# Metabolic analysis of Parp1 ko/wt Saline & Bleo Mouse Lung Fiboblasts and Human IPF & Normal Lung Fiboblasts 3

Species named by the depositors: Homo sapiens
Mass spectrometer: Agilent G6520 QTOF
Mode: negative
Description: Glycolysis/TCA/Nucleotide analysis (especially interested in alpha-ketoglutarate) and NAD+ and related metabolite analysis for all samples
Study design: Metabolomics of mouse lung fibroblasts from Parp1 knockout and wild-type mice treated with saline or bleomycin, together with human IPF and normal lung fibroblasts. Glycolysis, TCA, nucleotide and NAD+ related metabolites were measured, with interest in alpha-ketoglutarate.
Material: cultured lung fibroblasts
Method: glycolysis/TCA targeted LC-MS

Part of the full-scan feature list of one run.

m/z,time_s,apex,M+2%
513.215,304,5.7e2,-
275.052,305,8.0e2,-
209.070,305,6.1e2,-
377.083,306,1.5e3,-
300.260,306,1.1e3,-
481.261,306,8.1e2,-
371.059,306,6.7e2,-
354.051,307,1.5e3,-
171.101,307,9.5e2,-
223.168,307,9.5e2,-
421.222,307,9.2e2,-
267.230,308,6.1e2,-
223.019,309,1.2e3,-
183.004,309,1.1e3,-
347.011,309,8.7e2,-
1008.004,309,8.7e2,-
251.095,309,8.3e2,-
982.297,309,7.0e2,-
212.082,309,6.8e2,-
142.022,309,5.8e2,-
356.110,310,6.3e2,-
197.154,311,6.5e2,-
116.169,311,6.0e2,-
297.149,311,5.8e2,-
138.020,312,8.2e2,-
242.171,312,7.0e2,-
237.079,313,6.5e2,-
229.144,314,8.1e2,-
249.974,314,6.9e2,-
356.120,314,6.7e2,-
195.142,314,5.7e2,-
300.257,315,9.6e2,-
828.987,315,8.8e2,-
277.026,315,8.4e2,-
508.280,315,6.3e2,-
179.176,315,6.2e2,-
262.062,315,5.9e2,-
223.166,315,5.9e2,-
609.947,315,5.6e2,-
481.964,315,5.6e2,-
